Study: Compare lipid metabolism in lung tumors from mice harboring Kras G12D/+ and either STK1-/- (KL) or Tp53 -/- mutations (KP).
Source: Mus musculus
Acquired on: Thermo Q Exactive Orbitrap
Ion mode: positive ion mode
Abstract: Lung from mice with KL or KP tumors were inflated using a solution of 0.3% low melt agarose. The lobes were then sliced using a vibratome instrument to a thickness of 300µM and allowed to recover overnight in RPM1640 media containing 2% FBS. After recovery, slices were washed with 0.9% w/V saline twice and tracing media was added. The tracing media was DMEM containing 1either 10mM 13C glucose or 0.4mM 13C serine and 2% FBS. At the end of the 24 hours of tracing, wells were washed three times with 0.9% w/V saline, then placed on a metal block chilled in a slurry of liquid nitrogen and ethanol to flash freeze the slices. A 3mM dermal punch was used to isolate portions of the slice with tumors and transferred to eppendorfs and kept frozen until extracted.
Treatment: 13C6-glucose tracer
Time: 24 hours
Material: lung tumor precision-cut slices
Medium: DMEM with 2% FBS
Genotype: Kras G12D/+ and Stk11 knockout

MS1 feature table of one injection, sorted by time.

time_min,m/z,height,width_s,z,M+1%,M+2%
12.69,1529.115,2.4e6,8,1,104,-
12.69,1339.882,1.6e6,4,-,-,-
12.69,685.435,1.3e6,4,-,-,-
12.69,687.496,1.0e6,4,-,-,-
12.70,757.585,1.2e7,5,1,39,39
12.70,524.540,5.3e6,5,1,43,-
12.70,549.543,4.2e6,6,1,27,-
12.70,736.612,2.1e6,6,-,-,-
12.70,666.517,1.9e6,6,-,-,-
12.70,1552.113,1.5e6,3,1,105,50
12.70,1510.122,1.1e6,9,-,-,-
12.71,566.550,8.9e6,6,1,39,11
12.71,1558.213,4.0e6,8,1,104,-
12.71,1574.209,1.9e6,7,1,138,62
12.71,650.513,1.5e6,5,-,-,-
12.71,1464.135,1.2e6,8,-,-,-
12.72,1508.199,6.6e6,5,1,94,66
12.72,1538.152,3.9e6,4,1,82,73
12.72,647.503,1.5e6,6,-,-,-
12.72,548.540,1.1e7,5,-,-,-
12.72,824.616,8.5e6,7,1,57,20
12.72,1482.181,4.1e6,7,1,103,53
12.72,787.684,3.8e6,6,1,76,-
12.72,665.514,3.8e6,6,-,-,-
12.72,784.674,2.8e6,5,-,-,-
12.72,1134.787,2.5e6,6,-,-,-
12.72,1548.180,1.9e6,9,1,83,47
12.72,786.679,1.4e6,4,-,-,-
12.72,1562.225,1.3e6,6,-,-,-
12.72,724.566,1.3e6,4,-,-,-
12.72,1520.172,1.2e6,4,1,74,-
12.73,773.637,1.0e7,6,-,-,-
12.73,770.626,8.3e6,6,-,-,-
12.73,772.634,8.2e6,5,-,-,-
12.73,771.630,8.2e6,7,-,-,-
12.73,720.556,7.0e6,6,1,33,-
12.73,793.703,4.2e6,6,-,-,-
12.73,668.524,4.1e6,6,1,43,-
12.73,730.564,2.3e6,9,-,-,-
12.73,1465.139,1.2e6,4,1,101,94
